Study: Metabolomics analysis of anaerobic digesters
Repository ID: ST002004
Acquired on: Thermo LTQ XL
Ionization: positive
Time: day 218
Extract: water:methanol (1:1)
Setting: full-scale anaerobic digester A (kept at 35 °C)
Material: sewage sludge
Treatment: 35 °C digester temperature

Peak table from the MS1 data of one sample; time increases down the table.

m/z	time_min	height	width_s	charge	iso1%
164.140	13.15	7.7e3	20	-	-
82.026	13.16	2.0e4	18	-	-
594.202	13.16	1.0e4	12	-	-
480.280	13.16	9.1e3	12	-	-
507.328	13.18	3.8e4	33	-	-
391.224	13.18	9.9e3	12	-	-
261.130	13.18	8.7e3	28	-	-
451.213	13.18	8.0e3	10	-	-
74.096	13.19	1.0e5	44	-	-
117.113	13.19	9.1e3	17	-	-
121.969	13.22	1.0e4	10	-	-
464.304	13.22	1.0e4	4	-	-
146.094	13.24	1.1e4	13	-	-
546.399	13.24	9.9e3	18	-	-
324.076	13.24	8.9e3	10	-	-
204.141	13.25	2.4e4	40	-	-
269.100	13.25	8.3e3	16	-	-
178.125	13.27	5.5e4	41	-	-
118.086	13.27	2.8e4	8	-	-
168.123	13.27	1.0e4	12	-	-
286.101	13.27	9.3e3	14	-	-
123.091	13.28	3.1e5	29	-	-
309.098	13.28	5.5e4	6	-	-
112.895	13.28	3.1e4	21	-	-
508.331	13.28	1.5e4	22	-	-
568.330	13.28	1.2e4	7	-	-
193.144	13.28	8.4e3	9	-	-
98.918	13.31	1.3e4	17	-	-
237.978	13.31	8.6e3	6	-	-
74.096	13.33	1.1e5	23	-	-
88.075	13.34	1.1e5	120	-	-
326.067	13.37	4.5e4	22	-	-
178.125	13.37	4.4e4	5	-	-
320.094	13.37	1.2e4	13	-	-
325.073	13.39	5.4e4	10	-	-
165.109	13.40	2.3e5	17	1	7
192.141	13.40	1.1e5	80	-	-
464.305	13.40	1.2e4	13	-	-
524.305	13.40	1.2e4	21	-	-
60.057	13.40	9.1e3	8	-	-
179.035	13.40	8.4e3	8	-	-
200.018	13.40	8.2e3	6	-	-
309.098	13.42	4.5e4	14	-	-
288.117	13.42	2.1e4	12	-	-
80.948	13.42	1.2e4	13	-	-
114.893	13.42	9.0e3	9	-	-
375.250	13.42	8.8e3	16	-	-
306.263	13.42	8.7e3	5	-	-
118.086	13.43	4.0e4	19	-	-
284.085	13.43	1.5e4	30	-	-
124.086	13.43	9.7e3	15	-	-
131.162	13.43	7.9e3	13	-	-
164.103	13.45	3.2e4	5	-	-
611.354	13.45	1.3e4	28	-	-
289.113	13.45	1.2e4	39	-	-
286.127	13.45	1.0e4	7	-	-
207.159	13.45	8.9e3	10	-	-
146.094	13.46	1.3e4	12	-	-
96.921	13.48	2.1e4	21	-	-
164.120	13.48	1.0e4	8	-	-
546.398	13.48	9.3e3	7	-	-
178.125	13.49	7.4e4	25	-	-
311.096	13.49	1.5e4	13	-	-
151.096	13.49	1.2e4	44	-	-
325.073	13.51	3.7e4	12	-	-
261.130	13.51	9.3e3	17	-	-
158.996	13.52	3.0e5	4	-	-
268.097	13.52	2.8e4	19	-	-
200.026	13.54	3.7e4	4	-	-
198.950	13.54	1.8e4	5	-	-
243.287	13.54	9.6e3	18	-	-
180.978	13.55	3.6e5	7	-	-
158.012	13.55	1.8e5	14	-	-
64.016	13.55	2.7e4	9	-	-
98.975	13.55	2.2e4	16	-	-
167.110	13.55	1.3e4	41	-	-
274.274	13.55	1.2e4	8	-	-
177.007	13.55	1.1e4	17	-	-
240.999	13.57	1.1e5	109	-	-
222.005	13.57	1.0e5	47	-	-
278.955	13.57	1.0e5	52	-	-
338.967	13.57	9.8e4	124	1	8
81.987	13.57	6.2e4	85	-	-
114.091	13.57	2.2e4	10	-	-
496.956	13.57	1.8e4	26	-	-
166.114	13.57	1.5e4	35	-	-
150.094	13.57	1.4e4	92	-	-
261.047	13.57	1.4e4	12	-	-
305.087	13.57	1.3e4	4	-	-
193.142	13.57	1.2e4	16	-	-
436.946	13.57	1.2e4	8	-	-
199.941	13.57	8.9e3	13	-	-
131.117	13.58	7.7e4	17	-	-
98.975	13.58	3.0e4	5	-	-
288.117	13.58	1.3e4	17	-	-
61.047	13.58	1.1e4	17	-	-
200.012	13.58	8.2e3	6	-	-
241.528	13.59	2.2e4	7	-	-
324.061	13.59	1.2e4	18	-	-
306.263	13.59	8.8e3	7	-	-
208.557	13.59	7.9e3	11	-	-
262.042	13.61	1.1e4	9	-	-
240.015	13.62	2.8e4	26	-	-
223.009	13.62	9.7e3	8	-	-
355.944	13.62	9.1e3	5	-	-
180.978	13.64	3.7e5	82	-	-
384.082	13.64	4.1e4	23	-	-
309.098	13.64	2.0e4	5	-	-
185.021	13.64	1.3e4	9	-	-
164.099	13.64	1.3e4	16	-	-
200.032	13.64	1.2e4	19	-	-
213.934	13.64	1.1e4	11	-	-
277.478	13.64	9.7e3	12	-	-
90.526	13.64	9.6e3	8	-	-
83.060	13.64	8.9e3	6	-	-
200.018	13.65	3.6e4	10	-	-
420.970	13.65	1.5e4	48	-	-
376.932	13.65	8.0e3	16	-	-
326.067	13.67	2.3e4	25	-	-
268.098	13.67	1.3e4	9	-	-
302.305	13.67	1.1e4	7	-	-
200.013	13.67	1.1e4	17	-	-
218.033	13.68	3.7e5	14	-	-
164.115	13.68	2.7e4	4	-	-
104.107	13.68	2.4e4	23	-	-
200.014	13.68	1.4e4	18	-	-
197.955	13.68	1.1e4	21	-	-
508.331	13.68	7.7e3	6	-	-
158.996	13.70	3.3e5	4	-	-
183.047	13.70	2.6e4	27	-	-
120.966	13.71	2.6e5	43	-	-
165.109	13.71	2.4e5	14	-	-
164.106	13.71	8.6e4	8	-	-
200.019	13.71	4.1e4	14	-	-
164.079	13.71	1.5e4	25	-	-
464.306	13.71	1.3e4	14	-	-
289.112	13.71	7.8e3	11	-	-
200.028	13.73	3.3e4	6	-	-
212.086	13.73	1.7e4	20	-	-
146.094	13.73	1.5e4	5	-	-
143.994	13.73	1.2e4	33	-	-
222.151	13.73	8.6e3	17	-	-
123.091	13.76	2.8e5	14	-	-
309.099	13.76	3.4e4	20	-	-
480.279	13.76	1.2e4	32	-	-
256.950	13.76	1.1e4	8	-	-
200.042	13.77	1.4e4	20	-	-
139.989	13.77	1.2e4	25	-	-
165.109	13.79	2.6e5	6	-	-
325.072	13.79	2.8e4	6	-	-
158.985	13.79	1.8e4	13	-	-
305.087	13.82	1.1e4	16	-	-
197.960	13.83	1.4e4	43	-	-
262.041	13.83	1.2e4	12	-	-
307.488	13.83	1.1e4	10	-	-
123.091	13.85	3.0e5	4	-	-
184.045	13.85	2.7e4	28	-	-
98.975	13.85	2.7e4	13	-	-
118.086	13.85	2.6e4	12	-	-
260.196	13.85	2.5e4	10	-	-
288.117	13.85	1.5e4	30	-	-
146.099	13.85	1.3e4	22	-	-
64.017	13.85	1.1e4	6	-	-
306.264	13.85	1.1e4	6	-	-
199.180	13.86	8.1e3	20	-	-
192.141	13.88	8.2e4	57	1	10
325.073	13.88	3.3e4	17	-	-
146.094	13.88	1.9e4	10	-	-
268.103	13.88	1.5e4	25	-	-
139.991	13.89	1.3e4	23	-	-
185.021	13.89	1.2e4	19	-	-
139.986	13.89	8.2e3	12	-	-
164.095	13.89	7.9e3	7	-	-
164.106	13.92	8.3e4	6	-	-
200.018	13.92	3.6e4	19	-	-
508.332	13.92	1.4e4	14	-	-
200.020	13.93	5.2e4	16	-	-
200.027	13.93	4.2e4	48	-	-
256.946	13.93	1.1e4	12	-	-
303.067	13.95	1.5e4	40	-	-
274.274	13.95	9.2e3	8	-	-
158.012	13.98	1.9e5	20	1	5
286.107	13.98	1.9e4	21	-	-
60.045	13.98	1.4e4	21	-	-
464.305	13.98	1.1e4	36	-	-
114.893	13.98	1.0e4	7	-	-
164.116	13.99	3.6e4	5	-	-
96.921	13.99	2.1e4	26	-	-
524.305	13.99	1.1e4	14	-	-
287.116	14.01	1.3e5	44	-	-
158.985	14.01	2.2e4	22	-	-
391.284	14.01	1.3e4	25	-	-
277.478	14.04	1.4e4	19	-	-
180.987	14.04	8.5e3	9	-	-
256.953	14.05	1.3e4	8	-	-
325.068	14.05	1.1e4	10	-	-
131.162	14.05	8.3e3	18	-	-
136.940	14.07	1.5e5	45	-	-
268.097	14.07	3.1e4	12	-	-
183.047	14.07	2.2e4	7	-	-
212.086	14.07	1.5e4	12	-	-
90.525	14.07	1.2e4	14	-	-
199.001	14.07	1.0e4	28	-	-
168.122	14.07	9.1e3	18	-	-
193.143	14.07	8.7e3	12	-	-
105.042	14.08	3.9e4	17	-	-
309.098	14.08	2.5e4	12	-	-
124.094	14.08	2.1e4	29	-	-
65.019	14.08	1.5e4	13	-	-
262.041	14.08	1.4e4	10	-	-
356.939	14.08	9.0e3	8	-	-
339.971	14.10	7.8e3	13	-	-
198.185	14.11	3.0e4	65	-	-
146.093	14.11	2.9e4	10	-	-
77.071	14.11	2.8e4	9	-	-
59.059	14.11	2.6e4	5	-	-
164.118	14.11	1.8e4	7	-	-
200.014	14.11	1.7e4	8	-	-
164.094	14.11	1.1e4	13	-	-
124.086	14.11	1.0e4	12	-	-
146.098	14.11	1.0e4	6	-	-
217.105	14.11	9.3e3	11	-	-
326.067	14.13	2.5e4	20	-	-
496.956	14.13	1.2e4	17	-	-
256.939	14.13	1.2e4	4	-	-
222.152	14.13	1.1e4	7	-	-
162.989	14.13	9.7e3	8	-	-
165.115	14.14	1.2e4	67	-	-
101.071	14.16	5.1e4	65	-	-
143.994	14.16	9.8e3	7	-	-
112.895	14.17	1.6e4	42	-	-
289.113	14.17	1.0e4	24	-	-
98.975	14.19	1.5e4	8	-	-
546.399	14.20	1.3e4	18	-	-
611.355	14.20	1.2e4	22	-	-
96.921	14.22	2.1e4	12	-	-
479.277	14.22	2.0e4	6	-	-
82.026	14.22	1.9e4	16	-	-
151.096	14.22	1.5e4	31	-	-
158.002	14.22	8.9e3	8	-	-
117.113	14.22	8.1e3	10	-	-
164.101	14.23	2.9e4	22	-	-
118.086	14.23	2.7e4	33	-	-
139.991	14.23	1.2e4	10	-	-
257.967	14.23	1.1e4	4	-	-
326.066	14.25	1.8e4	25	-	-
83.060	14.25	8.5e3	7	-	-
306.263	14.26	9.1e3	12	-	-
502.373	14.28	2.3e4	13	-	-
82.970	14.28	1.0e4	19	-	-
261.130	14.28	9.5e3	4	-	-
180.966	14.28	8.9e3	9	-	-
164.140	14.29	1.6e4	22	-	-
305.086	14.29	1.3e4	12	-	-
268.103	14.29	1.2e4	8	-	-
288.117	14.29	1.2e4	9	-	-
164.123	14.29	1.1e4	15	-	-
246.181	14.29	1.0e4	20	-	-
455.350	14.29	8.1e3	7	-	-
165.109	14.30	2.8e5	12	1	5
164.106	14.30	8.0e4	18	-	-
286.118	14.30	3.4e4	8	-	-
166.116	14.30	1.1e4	5	-	-
320.978	14.30	1.0e4	5	-	-
168.122	14.30	9.7e3	7	-	-
225.071	14.32	1.3e4	19	-	-
199.001	14.32	1.2e4	12	-	-
164.103	14.33	2.9e4	14	-	-
277.477	14.33	1.3e4	10	-	-
326.070	14.33	1.1e4	5	-	-
158.012	14.35	2.5e5	20	-	-
282.013	14.35	6.8e4	21	-	-
98.975	14.35	4.7e4	11	-	-
80.993	14.35	2.3e4	20	-	-
124.024	14.35	2.2e4	7	-	-
300.024	14.35	2.1e4	15	-	-
165.000	14.35	1.9e4	13	-	-
118.086	14.35	1.8e4	9	-	-
284.011	14.35	1.3e4	8	-	-
98.000	14.35	1.1e4	34	-	-
124.087	14.35	9.0e3	17	-	-
167.110	14.35	8.6e3	12	-	-
59.047	14.35	7.9e3	18	-	-
142.034	14.36	3.3e4	12	-	-
398.976	14.36	1.6e4	28	-	-
109.076	14.36	8.2e3	11	-	-
184.045	14.38	3.8e5	17	1	4
183.061	14.38	1.6e5	19	1	6
202.055	14.38	5.8e4	18	1	13
201.071	14.38	4.0e4	18	-	-
164.120	14.38	1.6e4	21	-	-
203.040	14.38	1.6e4	14	-	-
166.051	14.38	1.5e4	13	-	-
240.986	14.38	1.4e4	28	-	-
165.050	14.39	1.2e5	20	1	8
164.106	14.39	6.4e4	13	-	-
301.008	14.39	5.2e4	20	-	-
325.072	14.39	1.8e4	13	-	-
480.279	14.39	1.3e4	15	-	-
283.014	14.39	1.2e4	6	-	-
274.273	14.39	1.2e4	24	-	-
185.046	14.41	3.0e4	16	-	-
322.990	14.41	2.7e4	12	-	-
143.018	14.41	1.3e4	7	-	-
199.001	14.41	1.1e4	16	-	-
186.042	14.42	3.1e4	17	-	-
131.162	14.42	1.1e4	9	-	-
302.305	14.42	9.2e3	13	-	-
165.109	14.44	2.7e5	10	-	-
124.024	14.44	2.3e4	18	-	-
146.980	14.44	1.2e4	4	-	-
143.994	14.44	1.1e4	8	-	-
60.045	14.44	1.0e4	8	-	-
164.103	14.48	2.6e4	22	-	-
104.107	14.48	1.4e4	8	-	-
338.962	14.48	1.1e4	7	-	-
139.987	14.48	1.1e4	5	-	-
175.118	14.50	2.6e4	20	-	-
325.072	14.50	1.6e4	13	-	-
200.013	14.50	1.5e4	26	-	-
155.154	14.50	8.6e3	11	-	-
200.017	14.51	2.7e4	8	-	-
206.027	14.51	1.3e4	15	-	-
180.987	14.51	1.1e4	12	-	-
202.969	14.51	8.2e3	6	-	-
200.010	14.51	8.0e3	6	-	-
303.005	14.53	8.3e3	8	-	-
98.975	14.56	6.3e4	13	-	-
158.983	14.57	2.7e4	8	-	-
246.206	14.57	2.5e4	62	-	-
139.989	14.57	1.2e4	16	-	-
217.104	14.57	1.1e4	9	-	-
339.971	14.57	9.1e3	14	-	-
114.091	14.59	1.6e4	37	-	-
200.031	14.59	1.3e4	13	-	-
480.280	14.59	1.0e4	21	-	-
256.952	14.60	1.4e4	9	-	-
223.010	14.60	1.3e4	23	-	-
303.067	14.60	9.1e3	9	-	-
153.090	14.60	9.0e3	5	-	-
180.975	14.60	8.6e3	6	-	-
200.018	14.62	4.3e4	36	-	-
240.015	14.62	2.0e4	24	-	-
200.014	14.62	2.0e4	17	-	-
118.086	14.62	1.8e4	8	-	-
415.957	14.62	9.6e3	14	-	-
98.965	14.62	9.2e3	18	-	-
172.152	14.62	8.4e3	9	-	-
158.012	14.63	3.6e5	15	-	-
59.059	14.63	3.0e4	15	-	-
199.180	14.63	9.6e3	15	-	-
146.980	14.63	8.6e3	13	-	-
232.929	14.63	8.0e3	24	-	-
358.012	14.65	3.0e4	28	-	-
198.950	14.65	2.6e4	45	-	-
90.525	14.65	1.8e4	32	-	-
124.024	14.66	1.1e4	25	-	-
165.109	14.68	3.1e5	12	-	-
200.018	14.68	7.1e4	17	-	-
183.047	14.68	3.1e4	19	-	-
202.019	14.68	2.5e4	53	-	-
320.523	14.68	1.4e4	11	-	-
200.035	14.68	1.3e4	9	-	-
219.021	14.68	1.1e4	13	-	-
131.162	14.68	1.0e4	11	-	-
200.945	14.68	9.5e3	8	-	-
155.154	14.68	9.2e3	7	-	-
306.264	14.68	8.6e3	9	-	-
436.253	14.68	8.2e3	7	-	-
256.944	14.68	7.8e3	7	-	-
286.119	14.69	2.3e4	6	-	-
208.557	14.69	1.4e4	6	-	-
611.354	14.69	1.4e4	8	-	-
326.068	14.69	1.3e4	18	-	-
219.012	14.69	9.9e3	12	-	-
164.103	14.70	2.6e4	7	-	-
139.990	14.70	1.6e4	41	-	-
496.956	14.70	1.5e4	25	-	-
143.994	14.70	1.5e4	35	-	-
223.010	14.70	1.3e4	5	-	-
164.113	14.72	7.9e4	28	-	-
218.996	14.72	3.1e4	31	-	-
164.103	14.72	2.6e4	15	-	-
81.520	14.72	2.5e4	18	-	-
104.107	14.72	2.0e4	16	-	-
301.984	14.72	1.7e4	21	-	-
325.072	14.72	1.4e4	13	-	-
194.727	14.72	1.1e4	133	-	-
260.044	14.73	1.7e5	73	-	-
204.015	14.73	7.1e4	68	-	-
158.983	14.73	2.0e4	15	-	-
436.944	14.73	1.9e4	27	-	-
164.118	14.73	1.8e4	44	-	-
185.021	14.73	1.8e4	42	-	-
102.033	14.73	1.5e4	17	-	-
268.103	14.73	1.1e4	9	-	-
391.224	14.73	1.0e4	13	-	-
256.964	14.75	2.7e5	51	-	-
164.106	14.75	9.9e4	19	-	-
164.112	14.75	9.2e4	22	-	-
